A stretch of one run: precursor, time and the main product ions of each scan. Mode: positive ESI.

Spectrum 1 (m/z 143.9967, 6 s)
top at m/z 84.960.
high at m/z 102.970, 120.024, 122.019.
mid at m/z 97.008, 102.948, 120.981.
low at m/z 60.958, 71.952, 78.997, 83.930, 102.013, 119.951, 121.966, 125.964.

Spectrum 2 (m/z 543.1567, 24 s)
top at m/z 159.028.
high at m/z 174.039, 275.075.
mid at m/z 290.085, 291.069.
low at m/z 160.031, 175.043.

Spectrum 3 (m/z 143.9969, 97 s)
top at m/z 84.960.
high at m/z 102.970, 120.023, 122.019.
mid at m/z 97.008.
low at m/z 56.965, 71.952, 102.012, 115.054, 117.070, 120.981, 121.966.

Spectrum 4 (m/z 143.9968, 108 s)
top at m/z 84.960.
high at m/z 102.970, 120.024, 122.019.
mid at m/z 97.008, 120.981.
low at m/z 56.965, 78.997, 102.013, 102.948, 119.951, 121.967.

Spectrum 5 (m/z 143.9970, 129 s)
top at m/z 84.960.
high at m/z 102.970, 120.024, 122.019.
mid at m/z 72.081, 97.008, 120.981.
low at m/z 60.958, 61.910, 84.044, 86.097, 102.013, 121.966, 125.985.

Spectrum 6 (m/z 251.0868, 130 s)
top at m/z 251.086.
high at m/z 204.138.
mid at m/z 84.960, 91.129, 120.081, 204.933, 232.929.

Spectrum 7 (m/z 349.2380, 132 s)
top at m/z 349.237.
mid at m/z 53.932, 70.066, 150.059, 152.037, 159.117, 173.129, 295.204, 301.217, 304.121, 333.867.

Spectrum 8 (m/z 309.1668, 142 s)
top at m/z 209.128.
high at m/z 50.043, 92.118, 99.118, 146.185, 179.207, 261.306.

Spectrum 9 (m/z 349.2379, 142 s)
top at m/z 349.237.
mid at m/z 50.908, 50.968, 69.071, 70.066, 86.097, 143.081, 191.084, 295.206, 301.217, 330.834.

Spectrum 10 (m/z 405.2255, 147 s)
top at m/z 405.224.
high at m/z 387.213.
mid at m/z 59.022, 86.096, 178.951, 364.391.

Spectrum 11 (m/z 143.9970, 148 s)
top at m/z 84.960.
high at m/z 102.970, 120.023, 122.019.
mid at m/z 86.096, 97.007, 120.981, 121.966.
low at m/z 60.958, 78.997, 103.054, 103.955.

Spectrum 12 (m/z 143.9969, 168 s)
top at m/z 84.960.
high at m/z 97.008, 102.970, 120.024, 122.019.
mid at m/z 86.096, 121.966.
low at m/z 60.930, 60.958, 71.952, 78.997, 90.056, 98.060, 101.965, 120.981.

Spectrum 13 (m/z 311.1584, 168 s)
top at m/z 311.158.
high at m/z 225.110.
mid at m/z 59.994, 85.065, 86.885, 96.085, 106.079, 134.020, 260.043, 277.708, 283.750.

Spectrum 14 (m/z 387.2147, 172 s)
top at m/z 387.214.
mid at m/z 86.096.
low at m/z 62.070, 72.081, 162.054.

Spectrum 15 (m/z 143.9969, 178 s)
top at m/z 84.960, 122.019.
high at m/z 102.970, 120.024.
mid at m/z 60.958, 97.007, 120.981, 121.966.
low at m/z 56.965, 62.930, 78.997, 79.018, 86.097, 103.055, 105.070, 117.070, 126.982, 129.070, 134.013.

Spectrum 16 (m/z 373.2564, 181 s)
top at m/z 373.256.
mid at m/z 50.074, 86.096, 90.931, 97.045, 219.215, 320.151.

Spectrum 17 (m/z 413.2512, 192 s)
top at m/z 413.251.
high at m/z 182.117.
mid at m/z 55.059, 70.066, 96.960, 164.017, 252.927, 272.069, 307.200, 380.653, 395.241.

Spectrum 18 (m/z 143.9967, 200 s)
top at m/z 84.960, 122.019.
high at m/z 97.008, 102.970, 120.023, 121.966.
low at m/z 56.965, 60.958, 62.929, 71.952, 102.013, 103.054, 103.955, 117.070, 120.980, 128.062.

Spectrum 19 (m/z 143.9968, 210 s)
top at m/z 84.960, 120.024, 122.019.
high at m/z 97.008, 102.970, 121.966.
mid at m/z 60.958.
low at m/z 56.965, 78.997, 79.018, 102.013, 103.054, 103.956, 115.055, 120.980, 128.062.

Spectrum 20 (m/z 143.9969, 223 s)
top at m/z 84.960, 122.019.
high at m/z 120.024, 121.966.
mid at m/z 60.958, 97.008, 102.970.
low at m/z 56.965, 62.930, 78.997, 79.018, 102.013, 103.054, 103.955, 104.009, 120.981, 121.027.

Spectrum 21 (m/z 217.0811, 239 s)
top at m/z 157.026.
high at m/z 217.082.
mid at m/z 158.030.

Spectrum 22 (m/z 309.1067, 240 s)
top at m/z 309.107.
high at m/z 159.039.
low at m/z 53.899, 54.025, 65.066, 141.141, 165.092, 216.102.

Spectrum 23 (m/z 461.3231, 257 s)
top at m/z 461.323.
high at m/z 389.250.
mid at m/z 415.122.
low at m/z 60.019, 126.873.

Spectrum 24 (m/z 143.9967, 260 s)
top at m/z 84.960, 120.024, 122.019.
high at m/z 97.008, 102.971, 121.966.
mid at m/z 60.958, 62.929, 79.018, 88.023.
low at m/z 51.072, 56.965, 57.022, 70.013, 78.997, 79.014, 102.013, 103.054, 120.965, 120.981.

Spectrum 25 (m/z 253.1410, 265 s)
top at m/z 253.140.
mid at m/z 75.966.

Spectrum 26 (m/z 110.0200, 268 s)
top at m/z 87.004.
high at m/z 67.055.
mid at m/z 77.999, 81.070, 96.009.
low at m/z 55.055, 66.055, 69.066, 82.065.

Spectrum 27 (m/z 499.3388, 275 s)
top at m/z 499.342.
high at m/z 124.043.
mid at m/z 70.959, 388.818, 431.362.

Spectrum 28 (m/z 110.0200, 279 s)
top at m/z 87.004.
mid at m/z 67.055, 77.999, 81.070, 96.009.
low at m/z 55.055, 69.045, 72.937, 86.007, 90.948.

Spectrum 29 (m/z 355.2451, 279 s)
top at m/z 145.101, 147.116, 159.117.
high at m/z 81.070, 93.070, 95.086, 101.060, 105.070, 107.086, 109.101, 119.086, 121.101, 131.086, 133.101, 135.117, 149.132, 161.132, 173.132, 175.148, 185.132, 187.148, 199.148, 213.164, 227.180, 337.253.
mid at m/z 99.044, 255.210, 319.242.

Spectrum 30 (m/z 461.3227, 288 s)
top at m/z 75.027, 461.325.
high at m/z 92.053, 317.225, 335.237, 444.293.
mid at m/z 209.132, 227.143, 253.158, 353.248, 426.283.
low at m/z 51.048, 159.118, 182.924, 199.149, 404.423.

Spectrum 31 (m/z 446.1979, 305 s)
top at m/z 75.027.
high at m/z 92.053, 423.185, 428.299.
mid at m/z 95.086, 105.070, 109.102, 121.101, 135.117, 147.118, 159.118, 174.095, 209.133, 211.147, 213.163, 227.179, 337.253.
low at m/z 166.050, 213.976, 258.965, 264.197.

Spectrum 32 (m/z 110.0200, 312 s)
top at m/z 87.004.
mid at m/z 67.055, 72.937, 77.999, 96.009.
low at m/z 81.070, 86.006, 88.004, 90.948.

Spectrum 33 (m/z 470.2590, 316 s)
top at m/z 447.242.
high at m/z 429.232.
mid at m/z 58.070, 208.153, 413.960, 448.244.

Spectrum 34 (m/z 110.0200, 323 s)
top at m/z 87.004.
mid at m/z 67.055, 72.937, 77.999, 96.009.
low at m/z 81.070, 86.007, 90.948.

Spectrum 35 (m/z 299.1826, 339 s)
top at m/z 299.183.
mid at m/z 179.034, 253.176.
low at m/z 51.051, 142.818, 199.084.

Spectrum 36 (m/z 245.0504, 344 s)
top at m/z 245.051.
high at m/z 55.931, 63.029, 77.987, 95.086, 149.133, 185.184.

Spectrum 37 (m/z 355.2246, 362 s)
top at m/z 355.225.
mid at m/z 120.834, 126.893, 148.067, 233.927, 337.212.

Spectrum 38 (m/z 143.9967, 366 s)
top at m/z 79.018, 121.966.
high at m/z 62.929, 84.960, 88.023, 122.019.
mid at m/z 56.965, 60.958, 70.013, 102.970, 103.956, 120.024, 120.965.
low at m/z 61.962, 67.979, 97.008, 120.981.

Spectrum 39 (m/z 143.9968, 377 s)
top at m/z 121.966.
high at m/z 79.018, 84.960, 88.023, 103.955, 122.019.
mid at m/z 60.958, 62.929, 70.013, 102.970, 120.023, 120.965.
low at m/z 56.965, 69.007, 130.978.

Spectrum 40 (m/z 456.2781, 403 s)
top at m/z 80.948, 433.262.
high at m/z 415.252, 451.273.
mid at m/z 434.264, 452.272.
low at m/z 358.398, 407.003.

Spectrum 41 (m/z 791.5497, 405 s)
top at m/z 433.262, 451.273.
high at m/z 415.252.
mid at m/z 103.995, 104.846, 148.949, 221.928, 249.943, 398.152, 434.268.

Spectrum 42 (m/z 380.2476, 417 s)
top at m/z 321.210, 339.221, 357.232.
high at m/z 123.044, 340.223.
mid at m/z 83.085, 163.020, 338.184, 368.332.
low at m/z 66.947, 77.111, 113.994.

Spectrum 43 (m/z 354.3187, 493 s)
top at m/z 91.057, 285.010.
high at m/z 73.047, 79.021, 93.037, 95.016, 131.088, 331.302.
mid at m/z 61.011, 75.026, 77.005, 117.073, 135.084, 149.100, 174.991, 186.918, 268.981, 313.291.

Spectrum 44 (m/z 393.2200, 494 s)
top at m/z 329.177.
high at m/z 307.135, 309.150, 311.164, 330.181, 347.187.
mid at m/z 327.160.
low at m/z 72.937, 89.936, 94.049, 96.955, 101.046, 109.850, 138.911, 184.129, 191.855, 204.836, 250.081, 312.167, 352.192.

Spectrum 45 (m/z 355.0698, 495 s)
top at m/z 91.057, 285.009.
high at m/z 73.047, 93.037, 95.016, 131.089, 355.069.
mid at m/z 61.011, 71.086, 75.026, 77.006, 79.021, 85.949, 117.073, 193.875, 268.979, 331.301.

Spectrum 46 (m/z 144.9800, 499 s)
top at m/z 121.966.
high at m/z 62.929.
mid at m/z 103.955, 144.982.
low at m/z 120.965.

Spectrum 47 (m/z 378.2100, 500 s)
top at m/z 337.182, 355.193.
high at m/z 335.166.
mid at m/z 333.151, 336.171, 338.185, 356.196.
low at m/z 61.038, 70.958, 72.937, 90.948, 136.165, 141.161, 193.888, 265.090, 353.178, 378.205.

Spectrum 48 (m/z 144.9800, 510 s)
top at m/z 121.966.
high at m/z 62.929.
mid at m/z 103.955.
low at m/z 120.965, 144.982.

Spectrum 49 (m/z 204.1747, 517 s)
top at m/z 115.964.
high at m/z 113.964, 133.974.
mid at m/z 114.965, 131.974, 132.976, 165.991, 184.002.
low at m/z 52.951, 72.937, 75.104, 80.948, 85.874, 86.078, 116.053, 116.964, 116.972, 138.980, 156.990.

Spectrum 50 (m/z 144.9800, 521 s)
top at m/z 121.966.
high at m/z 62.929.
mid at m/z 103.955, 144.982.
low at m/z 120.964.

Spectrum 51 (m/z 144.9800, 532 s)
top at m/z 121.966.
high at m/z 62.929.
mid at m/z 103.956.
low at m/z 120.965, 144.982.

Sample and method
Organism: Rattus norvegicus
Mass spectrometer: Q Exactive
Method: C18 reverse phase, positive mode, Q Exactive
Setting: site NY
Extract: 50% MeOH
Material: cecum
Data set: CMI - SEED - Cecum Metabolomics
Tags: rat, cecum, SEED, CMI
